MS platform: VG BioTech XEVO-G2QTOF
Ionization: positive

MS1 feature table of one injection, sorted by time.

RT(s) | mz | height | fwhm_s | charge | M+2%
269 | 197.117 | 2.3e2 | 3 | - | -
269 | 609.274 | 2.2e2 | 3 | - | -
269 | 112.018 | 2.0e2 | 14 | - | -
269 | 1018.150 | 1.9e2 | 2 | - | -
269 | 149.045 | 1.9e2 | 3 | - | -
269 | 416.266 | 1.8e2 | 3 | - | -
269 | 666.405 | 1.8e2 | 3 | - | -
270 | 133.101 | 3.7e2 | 5 | - | -
270 | 130.007 | 2.4e2 | 8 | - | -
270 | 640.278 | 1.8e2 | 4 | - | -
270 | 707.365 | 1.4e2 | 6 | - | -
270 | 497.258 | 1.3e2 | 3 | - | -
270 | 381.135 | 6.5e2 | 5 | - | -
270 | 622.276 | 4.8e2 | 5 | - | -
271 | 197.152 | 2.0e2 | 3 | - | -
271 | 181.121 | 1.8e2 | 9 | - | -
271 | 626.308 | 1.6e2 | 2 | - | -
271 | 469.255 | 6.0e2 | 7 | - | -
271 | 739.351 | 4.4e2 | 2 | - | -
271 | 135.117 | 2.5e2 | 5 | - | -
271 | 405.281 | 1.9e2 | 7 | - | -
271 | 119.082 | 1.4e2 | 9 | - | -
271 | 159.116 | 1.3e2 | 2 | - | -
272 | 193.158 | 6.4e2 | 4 | - | -
272 | 439.278 | 2.0e2 | 8 | - | -
272 | 151.073 | 1.3e2 | 9 | - | -
274 | 810.348 | 6.1e2 | 13 | 1 | -
274 | 551.230 | 5.4e2 | 4 | - | -
274 | 451.244 | 3.5e2 | 10 | - | -
274 | 123.116 | 2.0e2 | 6 | - | -
274 | 186.955 | 1.9e2 | 17 | - | -
274 | 121.064 | 1.8e2 | 9 | - | -
275 | 575.279 | 6.2e2 | 4 | - | -
275 | 167.070 | 5.5e2 | 7 | - | -
275 | 592.203 | 3.7e2 | 8 | - | -
275 | 185.081 | 2.5e2 | 7 | - | -
276 | 565.211 | 3.9e2 | 13 | - | -
276 | 125.060 | 2.8e2 | 5 | - | -
276 | 461.318 | 1.7e2 | 8 | - | -
277 | 283.170 | 5.7e2 | 5 | - | -
277 | 265.159 | 2.9e2 | 12 | - | -
277 | 153.090 | 1.5e2 | 7 | - | -
277 | 470.265 | 1.4e2 | 11 | - | -
277 | 202.165 | 1.4e2 | 8 | - | -
277 | 281.149 | 1.3e2 | 8 | - | -
278 | 565.196 | 2.2e2 | 9 | - | -
278 | 453.233 | 1.9e2 | 11 | - | -
278 | 641.288 | 1.4e2 | 8 | - | -
278 | 604.251 | 1.4e2 | 10 | - | -
279 | 605.375 | 5.4e2 | 8 | - | -
279 | 175.148 | 4.1e2 | 4 | - | -
279 | 485.249 | 3.5e2 | 8 | - | -
279 | 786.439 | 3.0e2 | 7 | - | -
279 | 83.085 | 3.0e2 | 6 | - | -
279 | 111.021 | 2.9e2 | 7 | - | -
279 | 437.265 | 2.2e2 | 15 | - | -
279 | 652.292 | 2.1e2 | 8 | - | -
279 | 236.169 | 1.6e2 | 7 | - | -
282 | 585.231 | 2.8e2 | 10 | - | -
282 | 267.174 | 2.7e2 | 8 | - | -
282 | 221.191 | 3.9e2 | 10 | - | -
282 | 1004.125 | 3.4e2 | 6 | - | -
282 | 469.267 | 3.1e2 | 6 | - | -
282 | 408.253 | 2.8e2 | 2 | - | -
282 | 123.114 | 2.6e2 | 5 | - | -
283 | 451.234 | 5.2e2 | 16 | - | -
283 | 568.244 | 3.3e2 | 4 | - | -
283 | 471.260 | 2.2e2 | 6 | - | -
283 | 525.214 | 1.5e2 | 8 | - | -
284 | 209.155 | 6.6e2 | 12 | - | -
284 | 719.322 | 6.6e2 | 3 | - | -
284 | 502.271 | 6.1e2 | 7 | - | -
284 | 455.275 | 4.2e2 | 13 | - | -
284 | 381.136 | 3.9e2 | 8 | - | -
284 | 640.294 | 3.6e2 | 5 | - | -
284 | 534.218 | 3.3e2 | 9 | - | -
284 | 183.139 | 3.1e2 | 5 | - | -
284 | 424.296 | 1.7e2 | 5 | - | -
285 | 607.370 | 6.7e2 | 9 | - | -
285 | 518.321 | 4.0e2 | 8 | - | -
285 | 137.096 | 3.9e2 | 4 | - | -
285 | 517.309 | 3.7e2 | 12 | - | -
285 | 456.269 | 2.8e2 | 12 | - | -
285 | 422.192 | 2.5e2 | 10 | - | -
286 | 135.080 | 6.5e2 | 6 | - | -
286 | 311.237 | 6.4e2 | 23 | - | -
286 | 435.259 | 4.1e2 | 5 | - | -
286 | 407.304 | 3.6e2 | 9 | - | -
286 | 587.356 | 2.4e2 | 8 | - | -
286 | 454.260 | 1.7e2 | 12 | - | -
286 | 821.333 | 1.6e2 | 9 | - | -
287 | 151.075 | 4.8e2 | 5 | - | -
287 | 187.094 | 4.7e2 | 6 | - | -
287 | 503.258 | 3.0e2 | 16 | - | -
287 | 239.180 | 2.6e2 | 10 | - | -
287 | 109.027 | 2.6e2 | 23 | - | -
287 | 301.177 | 1.7e2 | 8 | - | -
287 | 481.310 | 1.5e2 | 10 | - | -
289 | 1332.849 | 6.2e2 | 8 | - | -
289 | 1000.131 | 4.4e2 | 5 | - | -
